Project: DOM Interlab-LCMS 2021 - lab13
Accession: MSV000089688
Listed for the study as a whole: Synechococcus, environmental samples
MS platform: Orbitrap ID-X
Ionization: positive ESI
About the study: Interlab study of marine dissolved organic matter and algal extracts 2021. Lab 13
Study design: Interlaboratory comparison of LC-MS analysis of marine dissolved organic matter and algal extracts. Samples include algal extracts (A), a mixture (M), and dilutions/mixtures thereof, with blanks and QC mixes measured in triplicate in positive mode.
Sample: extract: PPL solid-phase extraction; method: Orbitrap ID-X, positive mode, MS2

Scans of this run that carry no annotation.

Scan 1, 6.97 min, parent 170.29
#Mass, Relative intensity
55.07, 13
55.11, 100
57.13, 20
67.12, 20
69.10, 7
79.13, 39
81.15, 15
83.17, 55
86.15, 12
93.16, 13
97.20, 57
107.19, 52
124.24, 33
125.22, 53
135.21, 24
142.26, 22
152.26, 18
170.29, 37

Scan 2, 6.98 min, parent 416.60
#Mass, Relative intensity
81.15, 7
111.15, 10
137.20, 20
155.22, 48
167.24, 14
195.26, 29
213.29, 15
227.32, 21
245.34, 100
246.35, 8
349.47, 8
363.50, 8
367.50, 7
381.50, 6
381.53, 16
399.56, 15
416.66, 9
416.73, 6

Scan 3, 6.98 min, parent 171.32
#Mass, Relative intensity
55.07, 7
55.11, 62
56.11, 22
72.12, 80
80.14, 15
83.17, 33
84.17, 20
89.16, 64
97.20, 12
98.20, 22
108.20, 24
125.24, 16
126.22, 22
136.22, 12
143.27, 13
171.29, 24
171.32, 100

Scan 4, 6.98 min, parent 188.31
#Mass, Relative intensity
55.07, 5
55.11, 36
57.13, 8
67.12, 8
79.13, 18
83.17, 26
86.15, 6
93.16, 6
97.20, 36
107.19, 37
124.24, 14
125.22, 36
135.21, 20
142.26, 22
152.26, 19
153.24, 19
170.29, 100

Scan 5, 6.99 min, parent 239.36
#Mass, Relative intensity
55.07, 26
85.11, 25
109.17, 48
111.15, 58
121.22, 56
123.20, 46
133.23, 40
137.20, 62
161.26, 42
175.29, 78
179.25, 58
179.28, 78
193.31, 100
203.31, 53
221.34, 95
221.42, 61
239.36, 68
239.45, 45

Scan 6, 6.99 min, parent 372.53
#Mass, Relative intensity
149.21, 33
215.32, 29
219.32, 39
233.35, 31
261.37, 43
265.33, 17
265.37, 30
279.40, 58
289.39, 30
293.43, 37
307.42, 52
311.42, 34
311.46, 33
321.45, 43
325.45, 42
339.48, 100
357.51, 43

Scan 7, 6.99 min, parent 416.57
#Mass, Relative intensity
111.15, 15
137.20, 24
155.22, 53
167.24, 14
195.26, 31
213.29, 18
227.32, 23
245.35, 100
303.42, 13
321.45, 16
349.47, 19
363.50, 13
367.50, 15
381.50, 12
381.53, 28
399.56, 23
416.66, 29
416.73, 9

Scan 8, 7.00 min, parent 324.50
#Mass, Relative intensity
59.11, 34
113.17, 32
115.19, 43
196.29, 35
205.33, 44
219.32, 35
223.35, 41
233.35, 37
247.34, 45
265.37, 36
306.47, 41
306.51, 42
307.46, 37
324.50, 100
324.54, 37
324.57, 50

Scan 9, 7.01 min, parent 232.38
#Mass, Relative intensity
79.13, 23
99.14, 49
106.07, 24
119.20, 40
121.18, 16
123.20, 19
133.23, 41
137.23, 66
150.10, 15
151.26, 46
165.25, 100
179.28, 47
183.28, 25
197.31, 45
215.34, 69
232.33, 23
232.40, 24
232.44, 64

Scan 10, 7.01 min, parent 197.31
#Mass, Relative intensity
55.07, 5
79.13, 17
81.15, 16
85.11, 11
91.14, 16
93.16, 18
95.14, 12
95.18, 21
105.17, 15
119.20, 24
121.18, 100
123.20, 49
133.23, 19
137.23, 77
151.26, 12
156.29, 12
165.25, 73
179.28, 19

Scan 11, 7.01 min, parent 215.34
#Mass, Relative intensity
55.07, 4
79.13, 59
81.15, 17
91.14, 14
95.18, 26
99.14, 59
105.17, 26
109.21, 26
119.20, 42
123.20, 76
133.23, 63
137.23, 86
151.23, 60
151.26, 59
165.25, 100
179.28, 39
183.28, 18

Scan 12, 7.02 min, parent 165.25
#Mass, Relative intensity
55.07, 14
67.12, 10
79.13, 18
81.11, 6
81.15, 7
85.11, 7
91.14, 20
93.16, 16
95.14, 17
95.18, 9
105.17, 10
119.20, 16
121.18, 100
123.20, 35
137.23, 34
147.23, 8
165.25, 48
165.27, 7

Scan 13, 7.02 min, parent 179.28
#Mass, Relative intensity
57.02, 7
79.13, 11
81.15, 15
91.14, 36
93.16, 10
105.17, 50
109.17, 9
115.09, 7
119.20, 23
133.23, 100
137.23, 10
151.26, 39
161.26, 31
173.54, 34
179.24, 10
179.25, 10
179.28, 53
179.34, 24

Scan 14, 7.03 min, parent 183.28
#Mass, Relative intensity
67.12, 11
71.12, 29
79.13, 35
81.15, 11
95.14, 6
95.18, 32
99.14, 99
105.17, 21
109.17, 13
114.08, 8
119.20, 17
123.20, 100
132.10, 4
137.23, 34
151.22, 33
165.25, 46
183.28, 18
183.37, 16

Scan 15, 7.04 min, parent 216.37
#Mass, Relative intensity
93.16, 16
95.18, 22
99.14, 27
114.20, 24
119.20, 15
121.22, 32
123.20, 16
124.21, 32
135.25, 18
152.23, 20
163.27, 50
173.55, 15
175.29, 36
181.30, 100
199.33, 20
216.39, 98

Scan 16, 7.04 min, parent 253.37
#Mass, Relative intensity
133.21, 7
134.22, 4
147.20, 4
161.23, 45
189.25, 7
193.28, 3
193.29, 19
194.30, 16
221.31, 20
253.37, 100

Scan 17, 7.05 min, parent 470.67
#Mass, Relative intensity
329.46, 26
357.49, 36
361.49, 27
375.52, 42
385.51, 26
389.55, 41
393.54, 25
403.54, 54
407.57, 37
417.57, 50
417.60, 36
421.57, 43
435.60, 100
435.63, 44
436.60, 26
453.63, 59
453.66, 17
470.67, 33

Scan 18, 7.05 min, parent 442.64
#Mass, Relative intensity
315.43, 32
329.46, 40
347.46, 42
347.49, 39
361.52, 39
365.48, 32
375.48, 35
375.52, 59
379.51, 37
389.54, 53
393.51, 36
393.54, 39
407.54, 74
407.57, 100
425.57, 52
425.60, 70

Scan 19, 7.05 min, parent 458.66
#Mass, Relative intensity
317.45, 26
327.45, 21
331.45, 24
345.48, 30
363.50, 41
373.50, 24
377.53, 38
381.53, 25
391.53, 59
395.56, 25
405.56, 49
409.55, 43
423.55, 28
423.58, 100
423.62, 24
441.61, 55
458.71, 23
458.75, 17

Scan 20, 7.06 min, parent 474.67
#Mass, Relative intensity
173.54, 31
333.46, 32
361.49, 40
365.48, 39
379.51, 59
389.51, 34
393.54, 48
407.54, 68
407.57, 31
421.57, 47
421.60, 48
425.57, 45
439.60, 100
439.63, 55
440.60, 37
457.62, 38
474.72, 32
474.76, 47

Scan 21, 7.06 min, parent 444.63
#Mass, Relative intensity
289.39, 22
303.42, 26
317.42, 25
331.45, 44
335.44, 24
349.47, 49
363.50, 36
367.50, 26
377.50, 62
381.53, 39
391.53, 42
391.56, 33
395.53, 50
409.55, 100
409.59, 41
427.58, 62
444.68, 21
444.72, 29

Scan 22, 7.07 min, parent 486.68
#Mass, Relative intensity
359.47, 29
373.50, 40
387.53, 26
391.53, 51
401.52, 28
405.56, 46
419.55, 58
419.59, 39
423.58, 41
433.58, 44
433.61, 51
437.58, 61
451.61, 100
451.64, 77
452.61, 34
469.64, 52
469.67, 24
486.73, 15

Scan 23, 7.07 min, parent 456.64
#Mass, Relative intensity
315.44, 31
329.43, 27
343.46, 31
361.49, 53
375.52, 38
379.52, 35
389.51, 47
393.54, 37
403.54, 39
403.57, 48
407.54, 54
421.57, 100
421.60, 68
439.60, 86
439.63, 37
456.64, 36
456.68, 15
456.77, 13

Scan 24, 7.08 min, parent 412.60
#Mass, Relative intensity
317.42, 28
317.45, 37
331.48, 40
335.44, 30
345.48, 40
349.47, 29
349.51, 34
359.50, 48
363.47, 36
363.50, 41
377.50, 48
377.53, 100
395.53, 55
395.56, 80
412.57, 46
412.60, 33
412.66, 46

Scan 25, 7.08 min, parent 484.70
#Mass, Relative intensity
371.52, 35
389.51, 32
389.55, 37
399.54, 30
403.54, 29
403.57, 35
417.53, 27
417.57, 51
431.60, 59
435.56, 39
435.60, 37
449.59, 49
449.63, 100
450.59, 28
450.63, 31
467.62, 41
467.65, 52
484.70, 33

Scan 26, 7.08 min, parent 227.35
#Mass, Relative intensity
55.07, 6
79.13, 11
93.16, 13
99.14, 21
107.16, 18
107.19, 16
109.17, 11
121.22, 16
131.22, 11
135.18, 5
145.24, 22
155.24, 29
163.27, 20
173.27, 54
181.30, 27
191.30, 100
209.32, 19
227.35, 24

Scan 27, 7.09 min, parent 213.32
#Mass, Relative intensity
55.07, 25
79.13, 28
85.11, 9
93.16, 36
95.18, 17
107.19, 37
119.20, 18
121.22, 48
123.20, 20
125.22, 68
135.21, 37
135.25, 16
139.25, 19
153.24, 100
163.27, 17
181.27, 22
181.30, 18
213.41, 20

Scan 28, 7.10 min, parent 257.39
#Mass, Relative intensity
81.15, 12
99.14, 100
109.17, 18
125.18, 14
133.23, 12
135.18, 50
137.23, 32
139.21, 14
147.19, 5
153.21, 23
161.26, 14
165.22, 12
165.25, 17
167.24, 29
179.28, 65
197.31, 15
207.31, 18
239.37, 31

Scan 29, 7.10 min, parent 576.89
#Mass, Relative intensity
89.15, 12
117.17, 100
118.17, 6
133.22, 6
161.24, 10
491.64, 5
509.67, 5
576.85, 10
576.89, 23

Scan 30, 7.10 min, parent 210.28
#Mass, Relative intensity
106.17, 6
154.20, 100
196.25, 23
210.28, 31

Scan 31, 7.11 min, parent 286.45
#Mass, Relative intensity
69.10, 7
95.18, 12
104.17, 100
109.21, 16
137.23, 49
139.21, 17
155.26, 7
165.25, 94
183.28, 6
226.37, 7
240.40, 11
254.39, 18
256.21, 4
268.42, 15
269.41, 7
286.45, 27
286.46, 7
286.50, 11

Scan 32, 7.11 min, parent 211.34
#Mass, Relative intensity
81.15, 19
91.14, 21
95.14, 100
97.16, 21
105.14, 6
105.17, 20
109.17, 17
133.23, 21
135.21, 16
151.23, 16
151.26, 16
154.20, 24
155.21, 51
179.25, 15
193.31, 21
197.26, 13
211.29, 22
211.34, 35

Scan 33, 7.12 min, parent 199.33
#Mass, Relative intensity
55.07, 7
74.17, 15
79.13, 13
81.15, 14
93.16, 40
95.18, 27
107.19, 23
119.20, 13
121.22, 97
123.20, 100
135.25, 38
138.12, 6
139.21, 15
145.24, 13
153.28, 13
163.27, 62
173.54, 19
181.30, 78

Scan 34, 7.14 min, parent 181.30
#Mass, Relative intensity
55.07, 6
67.12, 10
71.12, 9
79.13, 14
81.15, 10
93.16, 43
95.18, 19
105.17, 12
107.19, 22
109.17, 10
117.09, 6
119.20, 12
121.22, 100
123.20, 99
135.25, 22
145.25, 9
163.27, 50
181.30, 48

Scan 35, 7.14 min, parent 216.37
#Mass, Relative intensity
69.14, 12
93.16, 9
95.18, 10
97.16, 6
107.19, 12
121.22, 31
123.20, 40
135.25, 25
152.29, 9
153.28, 12
163.27, 34
180.32, 9
181.30, 100
198.35, 35
199.33, 10
216.39, 13

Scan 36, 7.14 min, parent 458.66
#Mass, Relative intensity
173.54, 23
317.45, 25
331.45, 27
345.48, 43
363.50, 40
373.50, 27
377.53, 32
381.53, 26
391.53, 58
395.56, 36
405.56, 49
409.55, 44
423.55, 28
423.58, 100
424.59, 26
441.61, 44
458.71, 18
458.74, 12

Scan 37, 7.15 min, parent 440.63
#Mass, Relative intensity
329.46, 40
347.46, 37
347.49, 36
357.49, 33
361.49, 31
361.52, 31
365.48, 28
375.52, 54
379.51, 30
389.55, 55
393.51, 38
393.54, 49
407.54, 62
407.57, 100
425.57, 50
425.60, 75

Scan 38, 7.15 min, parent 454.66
#Mass, Relative intensity
313.45, 27
341.48, 35
359.50, 43
373.53, 38
377.53, 27
387.53, 51
391.53, 27
391.56, 29
401.56, 39
405.52, 37
405.56, 41
419.55, 52
419.59, 100
437.58, 41
437.61, 73
454.62, 36
454.66, 47
454.70, 27

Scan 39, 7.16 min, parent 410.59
#Mass, Relative intensity
269.38, 28
287.41, 37
301.44, 29
315.43, 55
329.46, 41
333.46, 43
343.46, 34
347.49, 52
357.49, 30
361.49, 56
375.52, 94
375.55, 42
393.54, 100
393.58, 33
410.55, 36
410.59, 83
410.66, 26

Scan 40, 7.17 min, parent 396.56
#Mass, Relative intensity
259.35, 35
279.52, 40
301.41, 54
315.43, 35
315.47, 37
319.43, 40
333.46, 51
347.46, 36
361.49, 65
361.52, 82
364.50, 46
365.49, 33
379.51, 100
379.55, 82
396.56, 69
396.59, 35

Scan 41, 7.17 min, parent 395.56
#Mass, Relative intensity
229.35, 47
257.37, 42
299.42, 51
317.45, 49
333.46, 56
336.48, 41
345.48, 42
361.49, 84
361.52, 87
364.50, 66
377.53, 55
378.53, 60
379.51, 93
379.55, 86
395.45, 26
395.52, 100
395.56, 59

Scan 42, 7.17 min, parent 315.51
#Mass, Relative intensity
69.14, 7
81.15, 10
83.17, 6
95.18, 14
97.20, 8
105.17, 7
107.19, 5
109.21, 11
119.13, 5
119.20, 10
123.24, 5
131.15, 5
133.23, 6
143.16, 15
147.26, 5
165.25, 6
189.35, 12
315.51, 100

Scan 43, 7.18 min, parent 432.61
#Mass, Relative intensity
259.35, 31
277.38, 34
291.41, 36
305.40, 35
319.43, 33
323.43, 32
337.46, 68
347.46, 34
351.49, 26
355.49, 33
365.49, 75
369.52, 31
379.51, 48
383.51, 64
397.54, 100
432.60, 33
432.67, 59
432.70, 52

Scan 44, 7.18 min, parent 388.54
#Mass, Relative intensity
233.31, 8
265.37, 7
275.40, 7
293.39, 12
293.43, 7
311.42, 9
321.42, 11
321.45, 9
325.45, 8
335.48, 8
339.44, 10
339.48, 7
353.47, 12
353.51, 14
371.50, 6
388.63, 100
388.67, 11

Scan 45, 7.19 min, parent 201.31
#Mass, Relative intensity
79.13, 7
80.14, 8
81.15, 8
82.15, 13
95.18, 12
96.18, 28
105.17, 7
106.18, 22
123.20, 25
124.21, 100
134.20, 6
151.23, 11
152.23, 86
170.29, 6
184.29, 8

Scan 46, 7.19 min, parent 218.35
#Mass, Relative intensity
81.15, 5
95.18, 10
96.18, 14
105.17, 7
106.18, 14
123.20, 23
124.21, 62
131.22, 7
134.20, 5
145.24, 5
151.23, 19
152.23, 100
173.27, 7
184.29, 30
191.30, 5
202.32, 13

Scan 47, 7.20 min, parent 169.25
#Mass, Relative intensity
55.07, 7
67.12, 18
79.13, 22
81.15, 23
95.14, 14
95.18, 64
97.16, 5
105.17, 18
109.17, 21
123.20, 100
125.18, 8
127.20, 6
137.20, 5
141.23, 8
151.22, 26
169.25, 21
169.27, 12

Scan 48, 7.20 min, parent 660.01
#Mass, Relative intensity
153.21, 1
173.54, 9
173.55, 2
176.28, 10
177.29, 1
205.29, 1
206.32, 3
234.34, 1
299.46, 1
391.51, 1
478.63, 1
571.74, 1
585.93, 19
586.94, 9
625.83, 1
642.87, 1
659.92, 2
660.01, 100

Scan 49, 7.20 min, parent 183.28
#Mass, Relative intensity
68.13, 5
79.13, 5
80.14, 11
81.15, 4
95.18, 12
96.18, 25
105.17, 9
106.18, 20
123.20, 26
124.21, 100
134.20, 5
152.23, 50

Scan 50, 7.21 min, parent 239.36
#Mass, Relative intensity
81.11, 5
105.17, 5
107.16, 100
109.17, 46
123.20, 5
133.23, 5
137.23, 5
161.26, 8
165.25, 65
167.24, 68
179.25, 6
179.28, 14
193.31, 6
207.31, 5
221.34, 8
239.32, 37
239.36, 8

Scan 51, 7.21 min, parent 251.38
#Mass, Relative intensity
105.17, 32
113.17, 31
119.20, 31
123.20, 61
135.21, 29
147.23, 28
165.25, 29
175.25, 35
175.29, 49
189.31, 31
193.28, 63
193.31, 51
195.29, 41
207.34, 71
217.34, 51
235.37, 100

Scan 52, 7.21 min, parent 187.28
#Mass, Relative intensity
55.11, 10
67.12, 14
79.13, 28
81.15, 57
85.15, 10
88.11, 12
95.18, 79
105.17, 19
109.17, 20
123.20, 100
137.20, 23
141.23, 16
146.84, 5
151.23, 21
169.25, 14
187.26, 10
187.28, 12
187.30, 19

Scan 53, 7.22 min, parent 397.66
#Mass, Relative intensity
279.52, 50
280.52, 8
285.39, 4
297.55, 27
298.55, 4
303.42, 6
317.45, 5
321.45, 4
331.45, 4
335.48, 6
349.47, 5
363.50, 12
363.54, 5
379.63, 16
380.55, 4
381.53, 12
397.66, 100

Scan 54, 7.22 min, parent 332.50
#Mass, Relative intensity
107.16, 29
111.15, 10
115.15, 7
135.18, 12
149.21, 9
153.21, 37
163.24, 9
167.24, 100
191.26, 13
199.26, 8
223.32, 9
265.37, 41
269.40, 9
283.40, 10
297.43, 13
332.51, 9
332.55, 25
332.58, 16

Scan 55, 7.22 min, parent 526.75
#Mass, Relative intensity
413.57, 36
431.56, 41
445.59, 33
449.59, 29
459.62, 39
463.62, 34
473.65, 53
474.65, 24
477.61, 44
491.68, 100
492.68, 46
509.67, 54
510.71, 25
526.75, 20

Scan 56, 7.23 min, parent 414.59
#Mass, Relative intensity
273.38, 32
291.41, 32
319.43, 55
333.46, 36
337.46, 46
347.46, 43
347.49, 30
351.49, 51
361.49, 34
361.52, 35
365.48, 69
379.51, 100
379.55, 60
397.54, 85
397.58, 35
414.59, 35
414.68, 49
414.71, 62

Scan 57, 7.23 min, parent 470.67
#Mass, Relative intensity
343.46, 23
357.49, 30
361.49, 30
375.52, 48
385.51, 25
389.54, 39
393.54, 23
403.54, 61
407.57, 34
417.57, 42
417.60, 27
421.57, 57
435.60, 100
435.63, 49
436.60, 24
453.62, 58
453.66, 23
470.67, 25

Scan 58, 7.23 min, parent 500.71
#Mass, Relative intensity
387.53, 47
391.53, 34
405.56, 56
415.55, 42
415.59, 30
419.55, 31
433.58, 65
434.58, 34
447.61, 60
447.64, 33
451.57, 37
451.61, 50
465.60, 36
465.64, 100
465.67, 52
466.64, 53
483.66, 53
500.76, 62

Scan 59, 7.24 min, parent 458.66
#Mass, Relative intensity
331.45, 26
345.48, 33
349.47, 21
363.50, 43
373.50, 29
377.50, 22
377.53, 34
391.53, 55
395.56, 28
405.56, 47
409.56, 51
423.55, 30
423.58, 100
423.62, 21
441.58, 22
441.61, 50
458.71, 21
458.75, 12

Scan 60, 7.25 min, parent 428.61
#Mass, Relative intensity
273.38, 27
287.41, 28
301.41, 27
315.44, 41
333.46, 57
347.49, 36
351.49, 36
361.49, 55
365.52, 42
375.52, 45
379.51, 57
393.54, 100
393.58, 27
411.54, 27
411.57, 74
428.61, 31
428.67, 33
428.70, 17

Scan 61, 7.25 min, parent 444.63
#Mass, Relative intensity
289.39, 28
303.42, 22
317.42, 26
331.45, 35
335.44, 27
349.47, 49
363.50, 41
367.50, 27
377.50, 60
381.53, 37
391.53, 30
391.56, 28
395.52, 61
409.55, 100
409.59, 45
427.58, 55
444.71, 25
444.75, 17

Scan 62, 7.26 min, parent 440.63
#Mass, Relative intensity
103.14, 100
113.14, 61
131.16, 20
163.22, 39
243.29, 23
261.32, 8
293.38, 11
345.48, 10
359.50, 8
363.50, 7
373.50, 9
377.53, 9
387.53, 7
391.53, 10
405.56, 18
405.59, 7
423.58, 18
440.63, 8

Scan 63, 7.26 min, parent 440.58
#Mass, Relative intensity
71.08, 4
103.14, 100
113.14, 61
131.16, 15
163.22, 39
243.29, 25
261.32, 8
293.38, 14
345.48, 6
373.50, 5
377.53, 4
391.53, 6
405.56, 10
405.59, 4
423.58, 9
440.63, 6

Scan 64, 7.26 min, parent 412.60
#Mass, Relative intensity
299.42, 27
317.42, 28
317.45, 46
331.48, 38
335.44, 32
335.48, 33
345.48, 43
349.51, 40
359.51, 46
363.50, 45
377.50, 45
377.53, 100
395.53, 52
395.56, 84
412.57, 39
412.61, 38
412.66, 24

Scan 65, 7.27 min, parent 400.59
#Mass, Relative intensity
234.34, 58
287.41, 49
305.40, 44
305.44, 47
323.43, 48
333.46, 53
337.46, 47
337.50, 39
347.49, 47
351.46, 54
351.49, 51
365.49, 59
365.52, 100
383.51, 56
383.55, 66
400.65, 49

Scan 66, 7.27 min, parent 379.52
#Mass, Relative intensity
217.31, 7
232.31, 10
241.34, 9
250.33, 11
259.36, 12
273.39, 12
291.42, 53
319.45, 8
345.48, 7
348.49, 8
351.50, 22
361.52, 8
362.52, 9
363.50, 12
379.53, 100
379.55, 8

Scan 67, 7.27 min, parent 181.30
#Mass, Relative intensity
57.09, 10
71.12, 6
79.13, 6
81.11, 6
93.16, 12
95.14, 100
99.14, 8
107.19, 11
109.17, 17
117.09, 10
121.18, 7
121.22, 17
123.20, 59
135.21, 5
163.27, 13
181.27, 8
181.30, 22
181.35, 16

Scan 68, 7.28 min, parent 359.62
#Mass, Relative intensity
163.24, 18
205.29, 27
219.32, 23
233.31, 19
251.34, 19
265.37, 39
279.40, 20
283.40, 33
293.39, 40
297.43, 28
311.42, 39
325.45, 53
343.48, 40
359.51, 21
359.55, 84
359.62, 100

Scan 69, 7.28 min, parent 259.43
#Mass, Relative intensity
63.09, 28
67.12, 19
69.14, 9
79.13, 9
81.15, 84
91.14, 19
93.16, 13
95.18, 20
105.17, 35
107.19, 14
119.20, 32
121.22, 26
123.20, 7
123.24, 27
147.26, 100
165.29, 52
183.28, 9

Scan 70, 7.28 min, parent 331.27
#Mass, Relative intensity
109.17, 2
151.22, 2
173.55, 2
175.25, 2
193.28, 2
215.38, 2
221.20, 10
221.30, 2
230.41, 5
300.20, 31
301.20, 2
317.43, 2
331.27, 2
331.45, 2
331.48, 2
331.49, 3
331.54, 3
331.57, 100

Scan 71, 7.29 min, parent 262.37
#Mass, Relative intensity
105.12, 6
129.15, 12
133.18, 23
143.18, 23
143.23, 6
149.21, 8
149.24, 6
157.21, 100
163.27, 11
165.25, 7
175.25, 8
175.29, 8
189.28, 12
203.27, 6
203.31, 16
217.34, 7
222.37, 19
245.36, 9

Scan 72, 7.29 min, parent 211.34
#Mass, Relative intensity
55.07, 41
57.09, 35
81.15, 48
89.04, 12
93.16, 36
95.18, 51
105.17, 37
107.19, 47
109.17, 36
111.19, 40
123.20, 43
147.26, 54
151.22, 46
151.26, 41
165.29, 53
183.32, 88
193.31, 36
211.34, 100

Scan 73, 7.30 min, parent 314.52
#Mass, Relative intensity
107.19, 9
149.21, 15
177.27, 10
191.30, 12
200.34, 17
205.29, 10
215.38, 50
219.32, 13
237.35, 14
247.34, 11
251.38, 11
265.37, 16
279.40, 14
279.44, 10
297.43, 18
314.52, 100

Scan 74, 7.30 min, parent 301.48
#Mass, Relative intensity
100.17, 9
107.19, 10
163.24, 9
181.26, 11
185.28, 10
191.26, 11
195.29, 9
207.31, 12
209.29, 9
223.32, 9
241.40, 23
245.36, 14
267.39, 11
283.45, 10
285.41, 11
301.37, 7
301.48, 100
